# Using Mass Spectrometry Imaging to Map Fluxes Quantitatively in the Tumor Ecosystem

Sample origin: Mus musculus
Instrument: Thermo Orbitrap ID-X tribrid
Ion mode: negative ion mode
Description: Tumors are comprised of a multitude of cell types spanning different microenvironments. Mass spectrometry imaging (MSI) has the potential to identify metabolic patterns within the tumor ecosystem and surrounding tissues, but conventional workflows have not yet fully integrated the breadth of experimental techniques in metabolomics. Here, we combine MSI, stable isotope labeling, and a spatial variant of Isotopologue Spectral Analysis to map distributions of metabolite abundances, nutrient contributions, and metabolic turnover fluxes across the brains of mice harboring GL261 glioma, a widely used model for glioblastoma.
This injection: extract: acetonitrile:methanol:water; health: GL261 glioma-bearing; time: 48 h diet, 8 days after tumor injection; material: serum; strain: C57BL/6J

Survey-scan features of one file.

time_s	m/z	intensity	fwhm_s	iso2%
298	160.844	4.9e3	21	-
298	146.084	4.4e3	11	-
298	190.048	3.7e3	8	-
298	201.802	3.5e3	23	-
298	243.017	3.3e3	13	-
298	189.045	3.2e3	11	-
300	92.928	1.5e5	13	-
300	98.967	1.3e5	12	-
300	118.993	1.1e5	15	-
300	152.049	4.2e4	8	-
300	233.019	1.5e4	10	-
300	151.026	1.4e4	8	-
300	198.956	1.1e4	23	-
300	192.055	1.0e4	11	-
300	117.019	6.5e3	53	-
300	163.986	4.9e3	38	-
300	252.944	4.8e3	23	-
300	187.038	4.6e3	11	-
300	173.009	4.1e3	21	-
300	152.874	3.7e3	44	-
300	260.051	3.5e3	8	-
300	194.052	3.2e3	11	-
300	164.836	3.1e3	13	-
300	173.011	3.1e3	13	-
300	131.035	2.9e3	29	-
300	191.051	2.7e3	8	-
303	277.087	7.3e4	8	-
303	278.090	3.2e4	8	-
303	114.056	3.1e4	8	-
303	279.093	2.7e4	8	-
303	167.017	2.3e4	12	-
303	280.097	1.8e4	6	-
303	165.041	1.3e4	12	-
303	136.893	9.6e3	19	-
303	162.987	5.8e3	33	-
303	162.987	4.8e3	23	-
303	784.153	4.2e3	10	-
303	111.020	2.9e3	13	-
305	124.016	1.0e5	6	-
305	168.020	6.9e4	8	-
